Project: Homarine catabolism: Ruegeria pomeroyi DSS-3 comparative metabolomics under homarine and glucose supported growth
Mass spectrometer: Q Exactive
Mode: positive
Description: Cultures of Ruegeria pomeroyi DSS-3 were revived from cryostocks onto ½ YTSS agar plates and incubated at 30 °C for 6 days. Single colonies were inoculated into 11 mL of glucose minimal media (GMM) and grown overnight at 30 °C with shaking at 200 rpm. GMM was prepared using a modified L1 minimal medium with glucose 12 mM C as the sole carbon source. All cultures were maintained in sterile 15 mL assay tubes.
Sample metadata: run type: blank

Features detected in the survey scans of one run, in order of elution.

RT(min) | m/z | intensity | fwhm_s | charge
17.69 | 336.326 | 1.6e4 | 51 | -
17.72 | 223.987 | 1.6e4 | 61 | -
17.74 | 317.078 | 1.5e4 | 21 | -
17.90 | 360.180 | 1.6e4 | 16 | -
17.98 | 94.066 | 1.1e5 | 42 | -
17.98 | 106.053 | 1.7e4 | 53 | -
17.99 | 111.069 | 9.5e4 | 57 | -
18.01 | 253.965 | 1.5e4 | 14 | -
18.04 | 122.006 | 1.6e5 | 30 | -
18.06 | 100.113 | 1.2e5 | 75 | -
18.07 | 94.066 | 9.2e4 | 38 | -
18.09 | 259.147 | 1.5e4 | 95 | -
18.10 | 245.025 | 1.5e4 | 18 | -
18.12 | 95.050 | 5.0e4 | 23 | -
18.18 | 402.883 | 1.6e4 | 50 | -
18.20 | 218.975 | 1.6e4 | 52 | -
18.23 | 169.122 | 1.5e4 | 51 | -
18.23 | 184.037 | 1.5e4 | 142 | -
18.28 | 399.891 | 1.7e4 | 84 | -
18.29 | 98.995 | 1.5e4 | 83 | -
18.31 | 396.916 | 3.3e4 | 197 | -
18.33 | 457.879 | 1.7e4 | 32 | -
18.34 | 352.259 | 2.4e4 | 204 | -
18.39 | 149.060 | 1.7e4 | 42 | -
18.39 | 137.115 | 1.6e4 | 66 | -
18.45 | 165.030 | 1.5e4 | 96 | -
18.50 | 400.888 | 4.3e4 | 179 | -
18.61 | 401.887 | 1.5e4 | 88 | -
18.64 | 363.924 | 1.8e4 | 164 | -
18.66 | 441.902 | 2.0e4 | 98 | -
18.68 | 152.107 | 1.5e4 | 38 | -
18.69 | 216.095 | 1.8e4 | 59 | -
18.72 | 328.978 | 1.6e4 | 51 | -
18.72 | 122.060 | 1.5e4 | 11 | -
18.74 | 96.056 | 2.6e4 | 20 | -
18.76 | 269.125 | 5.3e4 | 52 | -
18.76 | 120.056 | 1.6e4 | 30 | -
18.76 | 202.144 | 1.5e4 | 14 | -
18.79 | 221.071 | 2.0e4 | 37 | -
18.79 | 96.081 | 1.5e4 | 182 | -
18.80 | 165.030 | 1.8e4 | 16 | -
18.80 | 107.061 | 1.6e4 | 32 | -
18.80 | 208.039 | 1.5e4 | 74 | -
18.82 | 128.071 | 1.5e4 | 77 | -
18.91 | 112.112 | 6.0e4 | 319 | -
18.91 | 469.938 | 1.7e4 | 153 | -
18.93 | 98.985 | 1.5e4 | 76 | -
18.96 | 126.041 | 1.5e4 | 64 | -
18.98 | 143.048 | 5.8e4 | 161 | -
19.04 | 286.249 | 3.0e4 | 252 | -
19.07 | 105.043 | 4.6e4 | 10 | -
19.12 | 141.113 | 7.4e4 | 95 | -
19.14 | 174.113 | 1.5e4 | 155 | -
19.18 | 216.095 | 1.5e4 | 25 | -
19.26 | 168.044 | 1.6e4 | 131 | -
19.28 | 119.083 | 1.8e4 | 58 | -
19.28 | 114.055 | 1.6e4 | 40 | -
19.33 | 94.547 | 1.5e4 | 53 | -
19.34 | 95.050 | 5.2e4 | 73 | -
19.36 | 240.957 | 1.6e4 | 27 | -
19.42 | 391.961 | 3.8e4 | 157 | -
19.42 | 320.969 | 1.7e4 | 108 | -
19.44 | 94.046 | 1.3e5 | 119 | -
19.44 | 61.049 | 1.2e5 | 207 | -
19.44 | 100.076 | 1.1e5 | 34 | -
19.44 | 114.559 | 2.3e4 | 11 | -
19.50 | 164.128 | 1.7e4 | 34 | -
19.53 | 167.047 | 2.6e4 | 103 | -
19.55 | 336.326 | 1.5e4 | 55 | -
19.61 | 304.991 | 2.4e4 | 146 | -
19.66 | 474.893 | 2.0e4 | 50 | -
19.66 | 90.056 | 1.7e4 | 23 | -
19.84 | 341.942 | 2.2e4 | 30 | -
19.87 | 111.039 | 3.9e4 | 44 | -
19.88 | 144.138 | 1.7e4 | 287 | -
19.92 | 303.957 | 1.7e4 | 15 | -
19.93 | 100.076 | 1.1e5 | 25 | -
19.93 | 202.917 | 1.4e4 | 31 | -
19.93 | 107.061 | 1.4e4 | 18 | -
19.93 | 130.967 | 1.4e4 | 80 | -
19.95 | 112.062 | 4.5e4 | 15 | -
19.95 | 139.075 | 1.7e4 | 83 | -
19.96 | 120.056 | 1.6e4 | 27 | -
20.00 | 186.185 | 1.9e4 | 36 | -
20.03 | 150.027 | 3.8e4 | 302 | -
20.03 | 259.147 | 1.7e4 | 84 | -
20.04 | 143.040 | 7.9e4 | 84 | -
20.09 | 136.946 | 1.5e4 | 58 | -
20.11 | 216.095 | 2.2e4 | 39 | -
20.11 | 218.984 | 1.5e4 | 17 | -
20.11 | 269.011 | 1.5e4 | 42 | -
20.12 | 272.143 | 6.3e4 | 382 | -
20.15 | 100.076 | 1.1e5 | 10 | -
20.17 | 150.103 | 1.5e4 | 98 | -
20.19 | 152.107 | 1.5e4 | 14 | -
20.20 | 128.071 | 1.6e4 | 211 | -
20.20 | 114.055 | 1.4e4 | 58 | -
20.23 | 141.014 | 1.6e4 | 29 | -
20.30 | 143.048 | 6.2e4 | 80 | -
20.30 | 224.100 | 2.1e4 | 24 | -
20.34 | 178.058 | 1.9e4 | 224 | -
20.34 | 303.957 | 1.5e4 | 39 | -
20.36 | 100.076 | 1.0e5 | 13 | -
20.41 | 140.997 | 1.5e4 | 75 | -
20.41 | 94.547 | 1.5e4 | 8 | -
20.47 | 166.050 | 1.5e4 | 90 | -
20.49 | 94.046 | 1.3e5 | 75 | -
20.49 | 322.910 | 2.6e4 | 18 | -
20.53 | 141.000 | 1.0e5 | 254 | -
20.55 | 154.123 | 2.4e4 | 10 | -
20.55 | 169.122 | 1.6e4 | 107 | -
20.55 | 151.097 | 1.5e4 | 25 | -
20.57 | 184.130 | 6.5e4 | 27 | -
20.57 | 164.007 | 1.6e4 | 107 | -
20.58 | 229.117 | 2.1e4 | 20 | -
20.58 | 98.985 | 1.4e4 | 43 | -
20.60 | 138.105 | 3.7e4 | 25 | -
20.60 | 122.085 | 2.6e4 | 28 | -
20.60 | 120.091 | 1.9e4 | 76 | -
20.61 | 207.109 | 6.7e4 | 25 | -
20.61 | 264.101 | 1.9e4 | 27 | -
20.61 | 187.945 | 1.6e4 | 45 | -
20.61 | 128.107 | 1.6e4 | 66 | -
20.61 | 165.030 | 1.5e4 | 23 | -
20.63 | 138.091 | 7.0e4 | 103 | -
20.63 | 112.062 | 5.3e4 | 16 | -
20.63 | 60.067 | 4.2e4 | 56 | -
20.63 | 96.056 | 3.5e4 | 11 | -
20.63 | 105.043 | 3.3e4 | 24 | -
20.64 | 80.050 | 1.1e5 | 484 | -
20.64 | 183.078 | 3.3e4 | 46 | -
20.64 | 167.104 | 3.0e4 | 27 | -
20.64 | 247.089 | 2.6e4 | 23 | -
20.64 | 86.097 | 2.3e4 | 10 | -
20.64 | 139.112 | 1.5e4 | 11 | -
20.64 | 234.134 | 1.5e4 | 8 | -
20.66 | 248.123 | 3.8e4 | 22 | -
20.66 | 187.132 | 2.0e4 | 32 | -
20.68 | 334.090 | 1.5e4 | 60 | -
20.68 | 229.143 | 1.5e4 | 59 | -
20.71 | 175.119 | 5.2e4 | 33 | -
20.71 | 229.091 | 2.2e4 | 25 | -
20.71 | 131.118 | 1.6e4 | 20 | -
20.71 | 155.107 | 1.5e4 | 150 | -
20.71 | 238.035 | 1.5e4 | 15 | -
20.72 | 100.076 | 1.3e5 | 24 | -
20.72 | 140.082 | 5.2e4 | 62 | -
20.72 | 107.061 | 1.8e4 | 36 | -
20.72 | 362.928 | 1.7e4 | 61 | -
20.72 | 175.054 | 1.5e4 | 25 | -
20.72 | 283.954 | 1.5e4 | 14 | -
20.74 | 137.082 | 1.6e4 | 18 | -
20.77 | 126.092 | 1.7e4 | 27 | -
20.80 | 441.901 | 2.0e4 | 74 | -
20.80 | 94.547 | 1.8e4 | 15 | -
20.85 | 336.326 | 1.6e4 | 12 | -
20.91 | 402.883 | 1.6e4 | 39 | -
20.91 | 172.097 | 1.6e4 | 17 | -
20.94 | 144.102 | 1.5e4 | 28 | -
20.96 | 193.159 | 1.7e4 | 38 | -
20.97 | 269.011 | 1.7e4 | 32 | -
20.97 | 259.008 | 1.6e4 | 36 | -
20.97 | 127.050 | 1.5e4 | 133 | -
20.99 | 117.103 | 1.5e4 | 10 | -
21.02 | 132.102 | 1.7e4 | 4 | -
21.02 | 240.957 | 1.7e4 | 22 | -
21.02 | 169.122 | 1.5e4 | 40 | -
21.12 | 128.082 | 1.7e4 | 47 | -
21.12 | 76.076 | 1.4e4 | 59 | -
21.15 | 144.138 | 1.8e4 | 24 | -
21.16 | 92.037 | 1.6e5 | 109 | -
21.16 | 119.083 | 1.5e4 | 67 | -
21.18 | 74.061 | 1.2e5 | 412 | -
21.23 | 139.075 | 1.4e4 | 53 | -
21.37 | 151.097 | 1.5e4 | 12 | -
21.37 | 183.939 | 1.5e4 | 27 | -
21.40 | 123.100 | 6.4e4 | 105 | -
21.40 | 60.067 | 4.3e4 | 59 | -
21.42 | 188.128 | 1.9e4 | 133 | -
21.43 | 222.965 | 3.1e4 | 38 | -
21.46 | 140.082 | 5.0e4 | 28 | -
21.46 | 150.103 | 1.7e4 | 123 | -
21.48 | 94.547 | 1.5e4 | 19 | -
21.51 | 259.916 | 2.0e4 | 43 | -
21.51 | 199.950 | 2.0e4 | 40 | -
21.53 | 119.083 | 1.9e4 | 13 | -
21.56 | 165.064 | 2.0e4 | 121 | -
21.58 | 283.954 | 1.6e4 | 77 | -
21.58 | 139.050 | 1.4e4 | 26 | -
21.61 | 120.056 | 2.3e4 | 9 | -
21.61 | 208.039 | 1.8e4 | 69 | -
21.61 | 100.087 | 1.6e4 | 44 | -
21.61 | 97.051 | 1.4e4 | 15 | -
21.62 | 96.056 | 3.5e4 | 22 | -
21.62 | 89.035 | 3.1e4 | 8 | -
21.62 | 150.091 | 2.0e4 | 144 | -
21.62 | 126.103 | 1.5e4 | 56 | -
21.64 | 112.062 | 4.2e4 | 19 | -
21.64 | 318.112 | 2.4e4 | 40 | -
21.64 | 94.546 | 2.2e4 | 63 | -
